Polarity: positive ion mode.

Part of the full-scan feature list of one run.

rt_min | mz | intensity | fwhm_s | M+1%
2.02 | 298.045 | 6.2e4 | 2 | -
2.02 | 426.189 | 1.4e4 | 2 | -
2.02 | 88.023 | 6.6e3 | 1 | -
2.02 | 77.039 | 6.3e3 | 2 | -
2.02 | 100.112 | 4.8e3 | 2 | -
2.02 | 381.699 | 4.8e3 | 2 | -
2.03 | 257.975 | 1.0e4 | 3 | 21
2.04 | 427.225 | 8.1e3 | 2 | 36
2.04 | 394.220 | 6.8e3 | 2 | 43
2.04 | 348.103 | 6.5e3 | 2 | -
2.04 | 315.679 | 5.8e3 | 2 | 49
2.04 | 239.966 | 5.3e3 | 3 | -
2.06 | 472.241 | 2.3e4 | 2 | 17
2.06 | 257.979 | 1.0e4 | 7 | -
2.07 | 239.969 | 5.7e3 | 4 | -
2.07 | 118.122 | 5.4e3 | 22 | -
2.07 | 295.127 | 1.3e4 | 2 | 13
2.07 | 365.240 | 6.4e3 | 2 | 37
2.08 | 360.201 | 1.3e4 | 2 | 62
2.08 | 139.017 | 1.2e4 | 119 | -
2.08 | 279.092 | 6.7e3 | 10 | -
2.09 | 318.166 | 9.2e3 | 2 | -
2.09 | 427.141 | 1.6e4 | 2 | 20
2.09 | 405.158 | 5.0e3 | 2 | -
2.10 | 403.715 | 9.6e3 | 2 | 40
2.10 | 221.656 | 6.9e3 | 2 | -
2.11 | 433.221 | 4.9e3 | 2 | -
2.11 | 195.121 | 1.3e4 | 2 | -
2.11 | 233.077 | 7.8e3 | 2 | -
2.13 | 230.141 | 6.7e4 | 2 | -
2.13 | 220.023 | 5.4e3 | 31 | -
2.14 | 384.116 | 6.9e4 | 2 | 12
2.14 | 252.071 | 1.4e4 | 2 | -
2.15 | 300.687 | 4.6e3 | 2 | 40
2.15 | 578.305 | 4.5e3 | 2 | -
2.15 | 424.195 | 1.0e4 | 2 | 42
2.15 | 239.966 | 6.2e3 | 5 | -
2.15 | 442.227 | 4.8e3 | 2 | 21
2.16 | 450.261 | 1.6e4 | 2 | 43
2.16 | 247.128 | 1.2e4 | 3 | 13
2.16 | 461.250 | 7.7e3 | 2 | 33
2.16 | 406.202 | 7.3e3 | 2 | 44
2.16 | 257.975 | 9.7e3 | 7 | -
2.17 | 128.019 | 1.8e4 | 107 | -
2.18 | 506.459 | 4.7e3 | 2 | -
2.18 | 243.133 | 5.8e3 | 2 | -
2.18 | 390.205 | 5.0e3 | 2 | 66
2.19 | 419.223 | 4.8e3 | 2 | 40
2.19 | 408.881 | 1.3e4 | 2 | 66
2.19 | 289.153 | 1.1e4 | 2 | -
2.20 | 543.621 | 6.5e3 | 3 | 93
2.20 | 345.195 | 6.3e3 | 2 | 40
2.21 | 239.969 | 6.2e3 | 4 | -
2.22 | 232.154 | 5.1e4 | 2 | 11
2.22 | 334.158 | 9.3e3 | 2 | 21
2.22 | 482.758 | 7.6e3 | 2 | 52
2.23 | 417.244 | 4.8e4 | 2 | 17
2.23 | 297.168 | 9.2e3 | 2 | 34
2.23 | 517.263 | 1.7e4 | 2 | 24
2.23 | 384.184 | 1.5e4 | 2 | 43
2.23 | 729.412 | 1.4e4 | 2 | 32
2.23 | 630.346 | 5.8e3 | 3 | 29
2.23 | 548.250 | 4.7e3 | 2 | 74
2.24 | 302.195 | 1.6e4 | 2 | 14
2.24 | 485.359 | 8.3e3 | 2 | 29
2.24 | 394.716 | 5.3e3 | 2 | -
2.25 | 424.699 | 1.1e4 | 3 | 43
2.25 | 621.760 | 9.4e3 | 2 | 59
2.25 | 610.771 | 6.3e3 | 2 | 57
2.25 | 588.786 | 5.1e3 | 2 | 56
2.26 | 185.022 | 1.4e4 | 36 | -
2.26 | 244.050 | 9.7e3 | 2 | -
2.27 | 266.648 | 4.8e3 | 2 | -
2.27 | 391.227 | 4.7e3 | 2 | -
2.27 | 229.155 | 1.2e4 | 2 | -
2.27 | 545.284 | 5.1e3 | 2 | 33
2.28 | 476.756 | 9.7e3 | 2 | 58
2.28 | 433.167 | 8.8e3 | 2 | 24
2.28 | 318.175 | 7.6e3 | 2 | 46
2.28 | 462.225 | 5.7e3 | 2 | -
2.28 | 142.976 | 1.3e4 | 25 | -
2.28 | 181.071 | 5.7e3 | 2 | -
2.28 | 202.012 | 5.7e3 | 115 | -
2.29 | 543.951 | 5.3e3 | 2 | 91
2.29 | 582.754 | 4.8e3 | 3 | 58
2.29 | 560.773 | 1.0e4 | 2 | 64
2.29 | 500.922 | 8.7e3 | 2 | 78
2.29 | 340.683 | 6.0e3 | 3 | 37
2.30 | 261.130 | 7.4e4 | 2 | -
2.30 | 636.295 | 6.6e3 | 2 | 67
2.30 | 647.287 | 4.8e3 | 2 | 61
2.30 | 298.097 | 4.7e4 | 4 | 12
2.30 | 136.062 | 1.2e4 | 5 | 7
2.31 | 320.077 | 5.4e3 | 4 | -
2.31 | 375.186 | 1.2e4 | 2 | 16
2.31 | 330.201 | 9.8e3 | 3 | 24
2.32 | 169.045 | 6.2e3 | 120 | -
2.32 | 367.197 | 4.9e3 | 3 | -
2.32 | 551.561 | 4.5e3 | 2 | -
2.32 | 70.012 | 4.9e3 | 109 | -
2.33 | 346.222 | 7.0e3 | 2 | -
2.33 | 589.297 | 5.6e3 | 3 | 54
2.33 | 348.176 | 5.1e3 | 3 | -
2.33 | 485.358 | 2.9e4 | 2 | 23
2.33 | 243.184 | 1.5e4 | 2 | -
2.33 | 229.155 | 8.8e3 | 4 | -
2.34 | 148.112 | 2.5e4 | 2 | 12
2.34 | 289.049 | 2.3e4 | 2 | 13
2.34 | 622.573 | 9.8e3 | 3 | -
2.34 | 235.671 | 6.7e3 | 3 | -
2.34 | 244.165 | 5.4e3 | 3 | -
2.34 | 435.238 | 4.8e3 | 3 | -
2.34 | 118.066 | 6.6e4 | 2 | 6
2.34 | 205.097 | 3.8e4 | 2 | 11
2.34 | 170.060 | 2.8e4 | 2 | 11
2.34 | 159.091 | 1.8e4 | 2 | -
2.34 | 117.057 | 1.7e4 | 2 | -
2.34 | 132.079 | 1.5e4 | 2 | 17
2.34 | 622.326 | 1.5e4 | 3 | 38
2.34 | 115.053 | 1.3e4 | 2 | -
2.34 | 227.078 | 1.2e4 | 3 | 12
2.34 | 188.318 | 1.2e4 | 1 | -
2.34 | 622.075 | 1.1e4 | 3 | 98
2.34 | 130.064 | 1.1e4 | 2 | 11
2.34 | 142.065 | 8.4e3 | 2 | -
2.34 | 306.039 | 7.7e3 | 2 | -
2.34 | 373.000 | 7.6e3 | 2 | -
2.34 | 498.063 | 6.9e3 | 3 | -
2.34 | 284.071 | 5.5e3 | 2 | -
2.34 | 470.331 | 5.3e3 | 2 | -
2.34 | 447.135 | 5.2e3 | 2 | -
2.34 | 302.078 | 5.2e3 | 2 | -
2.34 | 664.970 | 5.1e3 | 2 | 116
2.34 | 497.861 | 5.1e3 | 2 | -
2.34 | 498.260 | 4.5e3 | 3 | -
2.35 | 815.329 | 6.4e3 | 2 | 33
2.35 | 365.180 | 5.8e3 | 3 | 43
2.35 | 261.143 | 5.3e3 | 2 | -
2.35 | 590.312 | 8.3e3 | 3 | -
2.35 | 416.243 | 5.4e3 | 3 | 44
2.35 | 548.774 | 5.0e3 | 2 | 58
2.36 | 366.183 | 7.5e3 | 2 | 56
2.36 | 239.969 | 6.0e3 | 2 | -
2.36 | 590.062 | 4.7e3 | 2 | 85
2.37 | 734.301 | 3.3e4 | 2 | 27
2.37 | 386.629 | 2.3e4 | 2 | 31
2.37 | 405.601 | 4.6e3 | 2 | 36
2.38 | 577.260 | 2.3e4 | 2 | 27
2.38 | 441.331 | 5.5e3 | 2 | 29
2.38 | 475.256 | 5.1e3 | 2 | 53
2.39 | 682.040 | 6.9e3 | 2 | 123
2.39 | 379.630 | 6.0e3 | 2 | -
2.39 | 475.502 | 5.0e3 | 3 | -
2.39 | 534.290 | 7.8e3 | 2 | 91
2.39 | 435.232 | 6.3e3 | 3 | 49
2.39 | 435.486 | 4.8e3 | 3 | -
2.39 | 281.113 | 4.7e3 | 2 | -
2.40 | 400.970 | 5.1e3 | 2 | 41
2.40 | 257.979 | 8.1e3 | 5 | -
2.40 | 692.044 | 8.0e3 | 2 | 106
2.40 | 437.260 | 4.7e3 | 2 | 45
2.41 | 590.303 | 4.5e3 | 3 | 41
2.42 | 261.143 | 1.6e4 | 2 | -
2.42 | 488.728 | 1.2e4 | 2 | 54
2.42 | 437.568 | 6.3e3 | 2 | 68
2.42 | 257.975 | 8.4e3 | 8 | -
2.42 | 655.851 | 5.2e3 | 2 | 72
2.43 | 718.308 | 1.0e4 | 2 | 32
2.43 | 378.631 | 7.6e3 | 2 | 33
2.43 | 339.162 | 6.7e3 | 2 | -
2.43 | 464.570 | 5.3e3 | 2 | 65
2.43 | 326.171 | 4.8e3 | 2 | 41
2.44 | 305.157 | 3.1e4 | 2 | 11
2.44 | 475.916 | 1.9e4 | 2 | 65
2.44 | 283.175 | 1.3e4 | 2 | -
2.44 | 239.966 | 8.0e3 | 17 | -
2.45 | 686.316 | 8.4e3 | 2 | -
2.45 | 155.154 | 1.4e4 | 2 | 10
2.45 | 517.302 | 4.6e3 | 2 | -
2.46 | 361.678 | 1.1e4 | 2 | 39
2.46 | 316.212 | 1.0e4 | 2 | 19
2.46 | 622.313 | 8.2e3 | 3 | 58
2.47 | 218.151 | 4.7e3 | 82 | -
2.48 | 547.948 | 6.6e3 | 2 | 82
2.48 | 491.755 | 6.2e3 | 2 | 48
2.48 | 458.555 | 7.2e3 | 2 | -
2.48 | 461.246 | 5.2e3 | 2 | 69
2.49 | 301.118 | 1.7e4 | 3 | 12
2.49 | 430.887 | 4.6e3 | 2 | 61
2.49 | 333.877 | 4.6e3 | 3 | 54
2.49 | 255.945 | 1.7e4 | 41 | -
2.49 | 424.895 | 1.3e4 | 2 | 67
2.49 | 636.838 | 4.7e3 | 2 | 83
2.49 | 477.559 | 4.6e3 | 2 | 70
2.50 | 520.241 | 1.1e4 | 3 | 68
2.50 | 197.172 | 9.6e3 | 205 | -
2.50 | 384.770 | 6.5e3 | 2 | 44
2.50 | 779.854 | 5.5e3 | 3 | 73
2.50 | 760.879 | 1.0e4 | 3 | 82
2.50 | 174.022 | 7.5e3 | 2 | -
